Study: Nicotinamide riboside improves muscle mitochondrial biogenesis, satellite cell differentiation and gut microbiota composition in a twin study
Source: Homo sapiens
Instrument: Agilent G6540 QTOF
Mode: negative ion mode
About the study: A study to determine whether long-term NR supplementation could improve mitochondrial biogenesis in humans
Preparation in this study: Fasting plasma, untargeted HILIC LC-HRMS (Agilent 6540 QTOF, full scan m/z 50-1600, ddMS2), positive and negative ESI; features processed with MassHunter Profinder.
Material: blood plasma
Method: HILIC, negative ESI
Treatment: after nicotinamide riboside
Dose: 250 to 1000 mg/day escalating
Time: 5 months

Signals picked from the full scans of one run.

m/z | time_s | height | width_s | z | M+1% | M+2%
292.988 | 732 | 1.2e3 | 20 | - | - | -
256.986 | 732 | 1.1e3 | 5 | - | - | -
767.004 | 732 | 9.9e2 | 62 | - | - | -
352.996 | 732 | 9.0e2 | 5 | - | - | -
759.009 | 732 | 8.9e2 | 4 | - | - | -
613.007 | 732 | 8.7e2 | 5 | - | - | -
911.016 | 732 | 7.9e2 | 12 | - | - | -
168.991 | 732 | 7.7e2 | 4 | - | - | -
504.997 | 732 | 1.2e3 | 12 | - | - | -
599.003 | 732 | 9.4e2 | 16 | - | - | -
902.994 | 732 | 8.5e2 | 5 | - | - | -
354.999 | 732 | 8.4e2 | 6 | - | - | -
837.012 | 732 | 7.8e2 | 6 | - | - | -
286.993 | 732 | 7.7e2 | 4 | - | - | -
506.993 | 733 | 1.1e3 | 19 | - | - | -
240.990 | 733 | 1.1e3 | 18 | - | - | -
729.003 | 733 | 1.0e3 | 21 | - | - | -
362.993 | 733 | 9.9e2 | 7 | - | - | -
786.994 | 733 | 8.9e2 | 9 | - | - | -
543.002 | 733 | 1.2e3 | 15 | - | - | -
557.002 | 733 | 1.2e3 | 17 | - | - | -
804.999 | 733 | 9.3e2 | 3 | - | - | -
915.012 | 733 | 9.1e2 | 39 | - | - | -
777.014 | 733 | 8.8e2 | 8 | - | - | -
824.998 | 733 | 8.8e2 | 9 | - | - | -
297.000 | 733 | 8.7e2 | 5 | - | - | -
254.992 | 733 | 8.6e2 | 12 | - | - | -
305.000 | 733 | 8.0e2 | 7 | - | - | -
442.994 | 734 | 1.1e3 | 33 | - | - | -
474.994 | 734 | 1.0e3 | 11 | - | - | -
659.001 | 734 | 9.5e2 | 9 | - | - | -
272.998 | 734 | 8.8e2 | 10 | - | - | -
857.016 | 734 | 8.0e2 | 4 | - | - | -
835.001 | 734 | 7.8e2 | 6 | - | - | -
612.995 | 735 | 1.1e3 | 7 | - | - | -
380.996 | 735 | 1.0e3 | 16 | - | - | -
904.996 | 735 | 7.9e2 | 8 | - | - | -
312.995 | 736 | 1.1e3 | 8 | - | - | -
342.995 | 736 | 8.8e2 | 6 | - | - | -
827.011 | 736 | 7.9e2 | 8 | - | - | -
582.999 | 737 | 1.2e3 | 22 | - | - | -
841.007 | 737 | 9.7e2 | 17 | - | - | -
819.010 | 737 | 8.1e2 | 12 | - | - | -
823.011 | 737 | 8.1e2 | 11 | - | - | -
414.998 | 737 | 1.2e3 | 15 | - | - | -
591.002 | 737 | 9.8e2 | 4 | - | - | -
801.006 | 737 | 9.4e2 | 53 | - | - | -
715.008 | 737 | 9.1e2 | 11 | - | - | -
909.006 | 737 | 8.5e2 | 47 | - | - | -
655.006 | 738 | 1.0e3 | 4 | - | - | -
266.991 | 738 | 8.3e2 | 13 | - | - | -
759.014 | 738 | 8.0e2 | 4 | - | - | -
588.995 | 738 | 1.1e3 | 15 | - | - | -
1007.011 | 738 | 8.5e2 | 15 | - | - | -
354.988 | 739 | 1.1e3 | 4 | - | - | -
689.005 | 740 | 9.2e2 | 7 | - | - | -
925.008 | 740 | 7.6e2 | 17 | - | - | -
398.994 | 740 | 1.2e3 | 9 | - | - | -
727.007 | 740 | 1.0e3 | 16 | - | - | -
364.990 | 740 | 9.6e2 | 4 | - | - | -
669.005 | 740 | 9.5e2 | 7 | - | - | -
917.008 | 740 | 8.7e2 | 27 | - | - | -
744.995 | 740 | 8.1e2 | 5 | - | - | -
723.006 | 740 | 7.8e2 | 5 | - | - | -
613.001 | 741 | 1.1e3 | 7 | - | - | -
819.003 | 741 | 8.6e2 | 6 | - | - | -
827.002 | 741 | 8.3e2 | 3 | - | - | -
941.012 | 741 | 8.1e2 | 19 | - | - | -
769.013 | 741 | 1.2e3 | 5 | - | - | -
716.999 | 741 | 9.3e2 | 13 | - | - | -
861.013 | 741 | 8.6e2 | 6 | - | - | -
734.996 | 741 | 8.1e2 | 3 | - | - | -
256.988 | 742 | 1.2e3 | 10 | - | - | -
316.989 | 742 | 1.1e3 | 7 | - | - | -
574.991 | 742 | 8.7e2 | 4 | - | - | -
947.005 | 742 | 8.0e2 | 11 | - | - | -
637.000 | 743 | 1.1e3 | 23 | - | - | -
698.998 | 743 | 9.5e2 | 10 | - | - | -
444.995 | 743 | 1.2e3 | 10 | - | - | -
513.002 | 743 | 1.0e3 | 6 | - | - | -
454.997 | 743 | 1.0e3 | 5 | - | - | -
302.989 | 743 | 8.5e2 | 2 | - | - | -
330.990 | 743 | 8.4e2 | 7 | - | - | -
418.990 | 744 | 1.2e3 | 6 | - | - | -
569.001 | 744 | 1.1e3 | 15 | - | - | -
292.986 | 744 | 1.0e3 | 6 | - | - | -
748.997 | 744 | 8.0e2 | 8 | - | - | -
857.002 | 744 | 7.8e2 | 16 | - | - | -
540.992 | 745 | 1.1e3 | 5 | - | - | -
384.992 | 745 | 1.0e3 | 6 | - | - | -
259.001 | 745 | 9.8e2 | 5 | - | - | -
717.006 | 745 | 9.3e2 | 2 | - | - | -
887.012 | 745 | 9.2e2 | 6 | - | - | -
378.996 | 745 | 9.1e2 | 3 | - | - | -
608.998 | 747 | 1.1e3 | 17 | - | - | -
716.995 | 747 | 9.4e2 | 2 | - | - | -
624.995 | 747 | 9.3e2 | 5 | - | - | -
